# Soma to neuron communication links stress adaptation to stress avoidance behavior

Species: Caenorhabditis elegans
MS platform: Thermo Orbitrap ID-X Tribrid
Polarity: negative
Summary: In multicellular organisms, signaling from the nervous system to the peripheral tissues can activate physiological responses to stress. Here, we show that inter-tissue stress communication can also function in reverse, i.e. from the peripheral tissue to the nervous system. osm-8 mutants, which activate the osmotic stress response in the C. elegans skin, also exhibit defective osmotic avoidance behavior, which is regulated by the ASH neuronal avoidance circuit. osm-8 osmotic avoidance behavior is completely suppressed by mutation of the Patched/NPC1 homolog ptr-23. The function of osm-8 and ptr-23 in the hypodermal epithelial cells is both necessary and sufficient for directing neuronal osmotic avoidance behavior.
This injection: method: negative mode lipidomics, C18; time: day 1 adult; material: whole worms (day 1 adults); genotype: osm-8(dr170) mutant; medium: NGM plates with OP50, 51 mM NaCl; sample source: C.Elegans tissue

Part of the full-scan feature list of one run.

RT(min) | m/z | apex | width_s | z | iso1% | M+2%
13.88 | 448.2266 | 4.6e4 | 46 | - | - | -
13.88 | 589.3228 | 4.5e4 | 35 | - | - | -
13.88 | 467.3739 | 4.5e4 | 41 | - | - | -
13.88 | 433.2802 | 4.3e4 | 29 | - | - | -
13.88 | 805.5339 | 4.3e4 | 8 | - | - | -
13.88 | 284.1220 | 4.1e4 | 23 | - | - | -
13.88 | 469.2439 | 3.8e4 | 14 | - | - | -
13.88 | 478.2734 | 3.6e4 | 15 | - | - | -
13.91 | 773.5700 | 2.4e5 | 9 | - | - | -
13.91 | 387.2021 | 2.3e5 | 758 | - | - | -
13.91 | 806.5907 | 1.8e5 | 9 | 1 | 51 | -
13.91 | 1460.0690 | 1.5e5 | 9 | 1 | 129 | 49
13.91 | 327.1812 | 1.3e5 | 224 | - | - | -
13.91 | 471.2233 | 9.3e4 | 20 | - | - | -
13.91 | 435.2595 | 7.5e4 | 15 | - | - | -
13.91 | 507.2443 | 7.4e4 | 30 | - | - | -
13.91 | 483.3686 | 5.8e4 | 24 | - | - | -
13.91 | 339.2537 | 5.7e4 | 94 | - | - | -
13.91 | 416.2368 | 5.6e4 | 35 | - | - | -
13.91 | 457.3167 | 5.3e4 | 79 | - | - | -
13.91 | 261.1706 | 5.1e4 | 61 | - | - | -
13.91 | 406.1797 | 4.9e4 | 11 | - | - | -
13.91 | 373.2592 | 4.5e4 | 18 | - | - | -
13.91 | 327.1082 | 4.5e4 | 104 | - | - | -
13.91 | 573.2912 | 4.4e4 | 30 | - | - | -
13.91 | 543.2807 | 4.3e4 | 123 | - | - | -
13.91 | 397.2955 | 4.2e4 | 37 | - | - | -
13.91 | 401.2905 | 3.7e4 | 29 | - | - | -
13.91 | 455.3008 | 3.6e4 | 24 | - | - | -
13.91 | 505.3014 | 3.5e4 | 17 | - | - | -
13.91 | 461.3117 | 3.5e4 | 18 | - | - | -
13.91 | 433.1711 | 3.5e4 | 15 | - | - | -
13.94 | 774.5657 | 2.3e5 | 9 | 1 | 45 | -
13.94 | 545.4573 | 1.9e5 | 11 | 1 | 32 | -
13.94 | 1486.0857 | 1.7e5 | 6 | 1 | 87 | -
13.94 | 798.5630 | 1.3e5 | 12 | 1 | 68 | -
13.94 | 299.2590 | 8.2e4 | 41 | - | - | -
13.94 | 499.2545 | 7.7e4 | 30 | - | - | -
13.94 | 485.2751 | 6.2e4 | 33 | - | - | -
13.94 | 1482.0495 | 5.1e4 | 8 | - | - | -
